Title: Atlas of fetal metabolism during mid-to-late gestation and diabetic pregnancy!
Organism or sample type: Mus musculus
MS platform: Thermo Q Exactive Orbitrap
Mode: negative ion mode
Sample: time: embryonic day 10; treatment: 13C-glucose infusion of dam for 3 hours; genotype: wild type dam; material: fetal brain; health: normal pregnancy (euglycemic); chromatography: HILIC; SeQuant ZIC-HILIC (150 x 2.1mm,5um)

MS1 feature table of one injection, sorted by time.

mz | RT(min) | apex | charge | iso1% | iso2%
206.030 | 7.02 | 1.5e5 | - | - | -
360.086 | 7.02 | 1.4e5 | - | - | -
352.027 | 7.02 | 1.4e5 | - | - | -
330.076 | 7.02 | 1.3e5 | - | - | -
177.039 | 7.02 | 1.2e5 | - | - | -
102.018 | 7.02 | 1.2e5 | - | - | -
377.001 | 7.02 | 1.2e5 | - | - | -
170.832 | 7.02 | 1.1e5 | - | - | -
239.076 | 7.02 | 1.0e5 | - | - | -
192.050 | 7.02 | 8.3e4 | - | - | -
246.020 | 7.02 | 7.7e4 | - | - | -
319.003 | 7.02 | 7.1e4 | - | - | -
281.073 | 7.02 | 7.0e4 | - | - | -
409.986 | 7.02 | 6.8e4 | - | - | -
96.982 | 7.02 | 6.8e4 | - | - | -
503.159 | 7.02 | 6.7e4 | - | - | -
134.864 | 7.02 | 6.4e4 | - | - | -
417.179 | 7.02 | 5.5e4 | - | - | -
278.063 | 7.02 | 5.4e4 | - | - | -
271.070 | 7.02 | 5.1e4 | - | - | -
347.074 | 7.02 | 4.4e4 | - | - | -
105.018 | 7.02 | 4.0e4 | - | - | -
139.014 | 7.02 | 3.7e4 | - | - | -
132.029 | 7.02 | 3.6e4 | - | - | -
147.040 | 7.02 | 3.4e4 | - | - | -
130.013 | 7.02 | 3.2e4 | - | - | -
129.037 | 7.02 | 2.5e4 | - | - | -
194.978 | 7.07 | 2.5e5 | - | - | -
195.041 | 7.07 | 2.3e5 | - | - | -
549.173 | 7.07 | 1.9e5 | - | - | -
195.021 | 7.07 | 1.9e5 | - | - | -
195.120 | 7.07 | 1.7e5 | - | - | -
391.108 | 7.07 | 1.6e5 | - | - | -
161.008 | 7.07 | 1.3e5 | - | - | -
220.039 | 7.07 | 1.2e5 | 1 | 22 | -
71.012 | 7.07 | 1.1e5 | - | - | -
132.866 | 7.07 | 1.0e5 | - | - | -
201.070 | 7.07 | 1.0e5 | - | - | -
395.011 | 7.07 | 9.2e4 | - | - | -
168.835 | 7.07 | 6.9e4 | - | - | -
203.092 | 7.07 | 6.8e4 | - | - | -
172.829 | 7.07 | 6.0e4 | - | - | -
222.046 | 7.07 | 5.5e4 | - | - | -
158.081 | 7.07 | 3.4e4 | - | - | -
216.087 | 7.07 | 3.3e4 | - | - | -
417.107 | 7.07 | 2.3e4 | - | - | -
159.065 | 7.12 | 1.8e5 | - | - | -
190.031 | 7.12 | 1.7e5 | - | - | -
201.801 | 7.12 | 1.7e5 | - | - | -
136.890 | 7.12 | 1.5e5 | - | - | -
164.835 | 7.12 | 1.1e5 | - | - | -
270.945 | 7.12 | 1.0e5 | - | - | -
399.094 | 7.12 | 9.7e4 | - | - | -
272.943 | 7.12 | 9.6e4 | - | - | -
205.070 | 7.12 | 8.6e4 | - | - | -
143.034 | 7.12 | 7.5e4 | - | - | -
166.026 | 7.12 | 5.7e4 | - | - | -
245.006 | 7.12 | 5.1e4 | - | - | -
78.957 | 7.12 | 4.3e4 | - | - | -
226.984 | 7.12 | 4.0e4 | - | - | -
227.084 | 7.12 | 3.7e4 | - | - | -
245.077 | 7.12 | 3.0e4 | - | - | -
112.998 | 7.12 | 2.5e4 | - | - | -
181.965 | 7.18 | 2.1e5 | - | - | -
155.008 | 7.18 | 1.7e5 | - | - | -
103.998 | 7.18 | 1.6e5 | - | - | -
99.007 | 7.18 | 1.6e5 | - | - | -
166.038 | 7.18 | 1.2e5 | - | - | -
299.100 | 7.18 | 1.1e5 | - | - | -
231.098 | 7.18 | 1.0e5 | - | - | -
327.086 | 7.18 | 1.0e5 | - | - | -
183.962 | 7.18 | 7.9e4 | - | - | -
282.051 | 7.18 | 6.9e4 | - | - | -
152.995 | 7.18 | 6.3e4 | - | - | -
214.996 | 7.18 | 6.2e4 | - | - | -
302.100 | 7.18 | 5.3e4 | - | - | -
217.071 | 7.18 | 2.9e4 | - | - | -
249.149 | 7.18 | 2.2e4 | - | - | -
205.034 | 7.23 | 1.8e5 | 1 | 19 | 21
506.123 | 7.23 | 1.7e5 | - | - | -
387.164 | 7.23 | 1.5e5 | - | - | -
364.091 | 7.23 | 1.5e5 | - | - | -
631.139 | 7.23 | 1.2e5 | - | - | -
182.897 | 7.23 | 1.1e5 | - | - | -
226.048 | 7.23 | 1.1e5 | - | - | -
187.060 | 7.23 | 8.9e4 | - | - | -
144.005 | 7.23 | 7.2e4 | - | - | -
182.020 | 7.23 | 7.1e4 | - | - | -
232.082 | 7.23 | 6.8e4 | - | - | -
318.076 | 7.23 | 5.9e4 | - | - | -
138.029 | 7.23 | 5.9e4 | - | - | -
168.042 | 7.23 | 5.3e4 | - | - | -
227.034 | 7.23 | 5.0e4 | - | - | -
318.159 | 7.23 | 3.6e4 | - | - | -
527.087 | 7.23 | 3.1e4 | - | - | -
241.217 | 7.23 | 2.7e4 | - | - | -
137.023 | 7.23 | 2.6e4 | - | - | -
185.044 | 7.23 | 2.3e4 | - | - | -
237.091 | 7.23 | 2.2e4 | - | - | -
304.070 | 7.28 | 2.6e5 | 1 | 33 | -
